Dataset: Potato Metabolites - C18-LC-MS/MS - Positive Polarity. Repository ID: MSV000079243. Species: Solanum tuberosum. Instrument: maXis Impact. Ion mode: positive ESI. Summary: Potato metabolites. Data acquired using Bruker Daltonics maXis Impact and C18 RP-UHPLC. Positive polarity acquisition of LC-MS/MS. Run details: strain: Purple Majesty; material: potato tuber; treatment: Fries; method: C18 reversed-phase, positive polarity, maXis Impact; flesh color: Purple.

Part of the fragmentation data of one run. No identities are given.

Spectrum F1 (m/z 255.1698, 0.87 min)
95.0596 (41)
106.0658 (35)
107.0584 (56)
108.0767 (52)
109.0766 (54)
121.0748 (54)
134.0814 (38)
136.0989 (40)
149.0731 (42)
165.1371 (89)
167.0790 (59)
175.0861 (64)
193.0966 (80)
208.0958 (40)
237.1217 (50)
239.1358 (39)
253.1566 (60)
255.1691 (100)

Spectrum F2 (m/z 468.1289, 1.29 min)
116.0137 (31)
128.0151 (58)
142.0313 (31)
162.0197 (54)
179.0496 (40)
181.0536 (41)
212.0899 (56)
218.0437 (27)
219.0417 (28)
231.0412 (34)
233.0573 (28)
236.0573 (77)
245.0621 (31)
246.0648 (35)
275.0659 (39)
321.0757 (100)
322.0792 (34)
393.0945 (25)

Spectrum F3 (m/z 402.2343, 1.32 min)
97.0279 (28)
115.0398 (28)
127.0380 (35)
130.0477 (28)
145.0478 (62)
193.1017 (31)
207.1095 (29)
217.1319 (44)
222.1714 (40)
253.1186 (31)
253.1539 (98)
289.1460 (27)
294.1875 (35)
312.2013 (55)
343.1864 (63)
360.2061 (34)
367.1911 (27)
402.2339 (100)

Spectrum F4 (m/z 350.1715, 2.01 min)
87.0455 (22)
133.0743 (22)
136.0762 (22)
139.0360 (26)
165.1013 (30)
178.0903 (32)
191.0848 (33)
201.1026 (22)
205.1006 (26)
219.1100 (72)
226.1279 (32)
227.1396 (22)
264.1293 (29)
265.1225 (23)
288.1254 (30)
305.1674 (22)
348.1872 (48)
350.1710 (100)

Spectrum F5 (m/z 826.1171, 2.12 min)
188.0699 (41)
189.0747 (5)
205.0967 (19)
622.0286 (100)
623.0320 (16)

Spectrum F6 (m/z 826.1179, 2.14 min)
188.0702 (37)
189.0728 (5)
205.0962 (20)
622.0283 (100)
623.0311 (15)

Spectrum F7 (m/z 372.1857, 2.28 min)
127.0384 (20)
138.0506 (20)
163.0791 (27)
180.0652 (20)
181.1035 (26)
189.1023 (34)
201.1032 (21)
224.0978 (21)
247.1126 (24)
249.1261 (25)
258.1292 (19)
267.1317 (34)
275.1426 (24)
285.1439 (100)
286.1433 (28)
289.1494 (20)
370.2047 (25)
372.1875 (96)

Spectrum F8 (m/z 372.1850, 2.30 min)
87.0430 (46)
149.0258 (56)
161.1046 (80)
164.0748 (67)
166.0930 (43)
173.1106 (45)
184.0791 (42)
203.1128 (59)
204.0781 (45)
215.1187 (50)
245.1231 (50)
255.1447 (41)
257.1237 (65)
261.1257 (48)
285.1447 (100)
321.1429 (86)
357.1676 (97)
370.2115 (57)

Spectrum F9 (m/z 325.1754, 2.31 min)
111.0432 (29)
149.1077 (27)
160.0841 (41)
175.0871 (33)
177.0518 (30)
189.1007 (28)
197.1268 (41)
203.1021 (40)
215.0984 (34)
215.1367 (100)
216.1071 (28)
220.1080 (43)
221.1078 (31)
245.1110 (66)
263.1191 (49)
267.2045 (87)
305.1327 (27)
323.1730 (54)

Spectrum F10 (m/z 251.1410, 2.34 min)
89.0393 (7)
117.0338 (21)
135.0443 (40)
136.0473 (3)
145.0287 (30)
163.0401 (100)
164.0423 (10)

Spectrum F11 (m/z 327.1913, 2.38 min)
85.0291 (10)
107.0655 (12)
113.0242 (10)
145.0750 (10)
147.0901 (10)
161.0999 (11)
165.1017 (12)
176.0652 (10)
197.1275 (15)
215.1130 (11)
222.1128 (12)
227.1393 (17)
245.1313 (13)
267.2091 (18)
291.2208 (12)
292.2011 (11)
309.2023 (10)
327.1910 (100)

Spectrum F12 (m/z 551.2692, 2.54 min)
89.1088 (7)
115.0855 (4)
163.0382 (73)
164.0401 (9)
204.0975 (5)
210.0728 (9)
234.1122 (27)
235.1107 (5)
239.1050 (4)
248.0942 (7)
251.1393 (100)
252.1415 (16)
253.1356 (4)
266.1013 (8)
284.1164 (12)
301.1426 (5)
302.1367 (4)
533.1895 (4)
